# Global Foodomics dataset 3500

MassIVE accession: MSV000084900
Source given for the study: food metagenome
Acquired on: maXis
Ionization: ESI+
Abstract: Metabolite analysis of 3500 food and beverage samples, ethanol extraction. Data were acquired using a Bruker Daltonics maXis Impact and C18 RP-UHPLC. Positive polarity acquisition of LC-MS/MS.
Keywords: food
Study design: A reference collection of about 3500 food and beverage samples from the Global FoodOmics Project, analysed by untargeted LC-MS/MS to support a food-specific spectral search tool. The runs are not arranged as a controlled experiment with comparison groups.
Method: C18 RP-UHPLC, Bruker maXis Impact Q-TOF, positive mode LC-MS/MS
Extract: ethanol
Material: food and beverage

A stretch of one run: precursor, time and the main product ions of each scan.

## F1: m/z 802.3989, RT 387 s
BEGIN PEAKS
556.304, 1000;
337.274, 899;
557.307, 309;
152.071, 236;
338.278, 205;
538.294, 184;
586.315, 176;
604.326, 120;
220.037, 88;
294.075, 83;
140.071, 83;
802.398, 82;
766.377, 75;
587.318, 69;
478.295, 69;
188.092, 68;
558.309, 65;
122.061, 65;
539.296, 59;
605.329, 45;
170.082, 41
END PEAKS

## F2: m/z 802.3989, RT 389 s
BEGIN PEAKS
556.304, 1000;
337.274, 856;
557.307, 329;
338.277, 229;
538.293, 190;
586.316, 142;
152.071, 131;
140.070, 92;
220.037, 88;
604.326, 85;
294.073, 78;
188.092, 71;
802.399, 70;
558.310, 70;
539.298, 64;
478.293, 57;
587.319, 54;
122.060, 53;
350.146, 47;
170.081, 45
END PEAKS

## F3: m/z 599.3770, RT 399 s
BEGIN PEAKS
599.377, 1000;
337.275, 130;
338.277, 25;
263.238, 16;
155.012, 9;
597.357, 8;
485.274, 8;
335.076, 7;
173.019, 7;
98.985, 5
END PEAKS

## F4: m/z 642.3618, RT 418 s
BEGIN PEAKS
339.290, 1000;
188.092, 390;
558.320, 328;
340.293, 251;
206.103, 140;
540.310, 114;
152.071, 105;
559.323, 99;
140.071, 84;
294.074, 68;
220.037, 65;
122.060, 62;
606.342, 57;
170.081, 54;
541.312, 48;
189.095, 42
END PEAKS

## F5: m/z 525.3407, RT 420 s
BEGIN PEAKS
339.290, 1000;
525.340, 465;
340.295, 192;
155.011, 150;
352.284, 148;
173.021, 106;
184.073, 83;
88.041, 80;
265.254, 79;
98.985, 76;
523.329, 55;
478.329, 55;
341.295, 49;
104.106, 45
END PEAKS

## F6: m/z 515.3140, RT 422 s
BEGIN PEAKS
459.249, 1000;
104.107, 252;
313.273, 192;
146.983, 190;
460.252, 162;
184.074, 80;
86.098, 50;
478.329, 45
END PEAKS

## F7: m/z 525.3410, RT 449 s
BEGIN PEAKS
525.340, 1000;
184.074, 118;
341.305, 51;
104.108, 18;
185.077, 14;
522.354, 13;
354.302, 11;
523.323, 10;
125.000, 9;
155.013, 8;
245.100, 5;
342.310, 5;
98.985, 5
END PEAKS

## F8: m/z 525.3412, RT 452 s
BEGIN PEAKS
525.340, 1000;
184.074, 713;
185.075, 34;
125.001, 32
END PEAKS

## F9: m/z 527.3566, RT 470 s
BEGIN PEAKS
527.356, 1000;
184.074, 164;
525.343, 37;
104.108, 33;
136.061, 20;
185.078, 20;
524.374, 20;
341.304, 15
END PEAKS

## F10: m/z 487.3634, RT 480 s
BEGIN PEAKS
339.291, 1000;
148.998, 853;
379.283, 438;
380.291, 337;
167.009, 200;
441.240, 194;
176.992, 192;
340.286, 183
END PEAKS

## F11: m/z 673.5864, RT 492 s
BEGIN PEAKS
184.074, 1000;
348.288, 470;
349.289, 105
END PEAKS

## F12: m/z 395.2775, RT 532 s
BEGIN PEAKS
395.278, 1000;
140.143, 581;
84.080, 70;
257.210, 66;
174.990, 65;
147.115, 55;
393.305, 54;
173.117, 51
END PEAKS

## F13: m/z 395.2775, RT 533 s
BEGIN PEAKS
395.277, 1000;
140.143, 305;
257.211, 116;
173.115, 107;
393.301, 96;
174.990, 89;
141.149, 67;
189.006, 61;
148.965, 57;
130.997, 55;
173.009, 54;
199.002, 52;
199.026, 41;
191.018, 40;
183.172, 40;
116.987, 34;
121.102, 34;
147.119, 33;
116.971, 32;
331.174, 31;
184.071, 29;
97.103, 28;
118.970, 28
END PEAKS

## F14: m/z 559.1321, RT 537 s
BEGIN PEAKS
559.132, 1000;
204.139, 226;
357.068, 223;
223.064, 170;
301.062, 154;
557.405, 136;
225.060, 135;
356.070, 112;
287.006, 104;
285.011, 90;
299.061, 87;
224.067, 80;
339.289, 75;
355.070, 75;
165.088, 69;
227.044, 67;
205.143, 66;
222.150, 63;
556.360, 52;
557.365, 49;
300.070, 47;
283.049, 44;
226.036, 44;
167.057, 43;
296.190, 43;
226.067, 42;
358.065, 40;
282.059, 36
END PEAKS

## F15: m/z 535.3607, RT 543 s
BEGIN PEAKS
535.361, 1000;
533.349, 107;
339.290, 15;
284.294, 13;
532.394, 13;
221.075, 13;
197.079, 11;
426.293, 11;
282.284, 11
END PEAKS

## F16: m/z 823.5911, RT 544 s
BEGIN PEAKS
823.590, 1000;
184.074, 143;
185.077, 30;
820.595, 20;
467.336, 18;
819.594, 10;
821.589, 9;
186.079, 7;
421.290, 6
END PEAKS

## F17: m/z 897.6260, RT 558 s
BEGIN PEAKS
897.629, 1000;
573.489, 213;
574.494, 123;
599.379, 69;
184.076, 45;
311.294, 33;
575.494, 31;
304.081, 23;
876.565, 18;
220.035, 18;
600.382, 18;
635.468, 15;
894.598, 15;
599.499, 15;
590.492, 15;
188.094, 14;
317.246, 13;
895.531, 13;
365.108, 12;
792.510, 11;
877.567, 11;
894.548, 11;
793.530, 11;
122.057, 10;
268.053, 10;
335.262, 10;
261.036, 10;
339.288, 9
END PEAKS

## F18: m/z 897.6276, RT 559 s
BEGIN PEAKS
897.628, 1000;
573.489, 76;
574.490, 46;
599.374, 44;
184.076, 22;
895.577, 14;
206.105, 11;
600.384, 11;
311.294, 10;
599.510, 10;
304.080, 9;
590.486, 8;
575.505, 8;
220.039, 7;
792.522, 7;
591.494, 6;
133.084, 6;
286.067, 6;
894.595, 6;
877.561, 6;
283.016, 6;
317.238, 6;
188.094, 5;
876.565, 5;
893.612, 5
END PEAKS

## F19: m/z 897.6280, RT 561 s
BEGIN PEAKS
897.627, 1000;
599.376, 57;
573.487, 26;
600.379, 16;
574.494, 12;
184.073, 10;
895.559, 6;
601.381, 6;
591.494, 5
END PEAKS

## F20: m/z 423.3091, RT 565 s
BEGIN PEAKS
423.309, 1000;
420.358, 145;
257.211, 135;
138.055, 72;
421.369, 66;
421.230, 57;
321.140, 54;
201.136, 53;
105.071, 52
END PEAKS

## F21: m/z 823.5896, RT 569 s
BEGIN PEAKS
823.591, 1000;
423.309, 513;
525.341, 149;
424.313, 140;
184.074, 62;
526.343, 40;
639.496, 24
END PEAKS

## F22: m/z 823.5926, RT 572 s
BEGIN PEAKS
823.591, 1000;
525.341, 164;
423.309, 163;
526.345, 46;
424.312, 43;
184.074, 36;
527.347, 8
END PEAKS

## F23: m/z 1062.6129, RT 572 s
BEGIN PEAKS
597.489, 1000;
598.492, 419;
816.517, 165;
220.037, 141;
599.495, 91;
817.523, 78;
466.133, 67;
1062.611, 55
END PEAKS

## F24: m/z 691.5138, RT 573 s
BEGIN PEAKS
691.513, 1000;
689.496, 163;
260.237, 134;
184.073, 121;
688.486, 80;
409.254, 76;
358.311, 41;
595.471, 39;
514.464, 27;
278.250, 24;
248.239, 22;
353.231, 18;
261.241, 17;
596.476, 14;
340.295, 14;
149.139, 13;
535.438, 13;
339.290, 13
END PEAKS

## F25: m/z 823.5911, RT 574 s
BEGIN PEAKS
823.591, 1000;
525.341, 153;
184.074, 86;
526.345, 45;
820.607, 14;
527.347, 9;
821.610, 9;
185.076, 6
END PEAKS

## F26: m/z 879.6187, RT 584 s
BEGIN PEAKS
879.618, 1000;
581.367, 39;
184.076, 21;
582.376, 12;
283.018, 7;
583.364, 5;
616.500, 5
END PEAKS

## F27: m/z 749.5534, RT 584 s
BEGIN PEAKS
749.554, 1000;
451.302, 267;
184.074, 203;
452.305, 77;
413.269, 40;
747.514, 29;
409.323, 27;
746.532, 23;
649.452, 18;
655.503, 14;
337.273, 13;
125.001, 13;
605.544, 13;
747.469, 12;
313.275, 12;
414.271, 11;
453.311, 11
END PEAKS

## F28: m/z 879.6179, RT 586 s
BEGIN PEAKS
879.617, 1000;
581.367, 48;
184.072, 28;
283.021, 17;
582.370, 12;
877.595, 6;
583.372, 6
END PEAKS

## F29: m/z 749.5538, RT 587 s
BEGIN PEAKS
749.555, 1000;
451.304, 301;
452.307, 80;
184.074, 23
END PEAKS

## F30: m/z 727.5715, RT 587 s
BEGIN PEAKS
337.274, 1000;
411.312, 653;
263.237, 300;
338.277, 232;
245.227, 185;
412.316, 180;
131.071, 113;
184.073, 102;
264.241, 66;
109.102, 49;
123.117, 45;
95.086, 43;
167.092, 42
END PEAKS

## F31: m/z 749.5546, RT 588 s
BEGIN PEAKS
749.555, 1000;
451.304, 332;
452.307, 84;
184.074, 22;
321.241, 15;
453.311, 15
END PEAKS

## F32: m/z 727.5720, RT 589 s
BEGIN PEAKS
337.273, 1000;
411.312, 433;
263.238, 296;
184.074, 244;
338.277, 227;
245.227, 167;
412.316, 159;
131.071, 119;
583.471, 80;
95.085, 58;
264.238, 56;
589.486, 54;
123.116, 46;
339.280, 43;
163.149, 42
END PEAKS

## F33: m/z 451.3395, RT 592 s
BEGIN PEAKS
451.341, 1000;
165.104, 270;
183.115, 94;
147.091, 62;
166.108, 40
END PEAKS

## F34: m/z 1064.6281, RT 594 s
BEGIN PEAKS
599.504, 1000;
600.508, 398;
818.534, 169;
220.037, 147;
819.538, 88;
601.511, 80;
466.133, 72;
1064.629, 62
END PEAKS

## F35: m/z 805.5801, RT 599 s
BEGIN PEAKS
805.581, 1000;
184.074, 363;
185.077, 52;
507.330, 45;
784.576, 23;
802.591, 21;
186.078, 19;
803.600, 16
END PEAKS

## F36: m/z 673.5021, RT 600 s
BEGIN PEAKS
184.074, 1000;
673.502, 445;
671.485, 112;
185.077, 54
END PEAKS

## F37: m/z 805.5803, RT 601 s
BEGIN PEAKS
805.581, 1000;
184.074, 222;
507.331, 70;
185.077, 28;
508.333, 21;
802.595, 19;
736.534, 18;
803.595, 15;
146.982, 11
END PEAKS

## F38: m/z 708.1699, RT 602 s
BEGIN PEAKS
354.374, 1000;
355.377, 269;
571.476, 96;
708.173, 87;
706.559, 86;
705.525, 70;
262.254, 62
END PEAKS

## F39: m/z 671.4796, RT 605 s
BEGIN PEAKS
184.074, 1000;
671.486, 289;
669.471, 130;
573.489, 90;
261.222, 64;
125.000, 41
END PEAKS

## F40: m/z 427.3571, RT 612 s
BEGIN PEAKS
165.091, 1000;
160.135, 190;
86.097, 133;
166.096, 123;
191.105, 116;
205.125, 107;
177.091, 96;
163.111, 96;
149.101, 74;
427.356, 64;
137.099, 58;
69.071, 50;
203.105, 47;
189.127, 43;
425.286, 43;
219.135, 41;
151.074, 41
END PEAKS
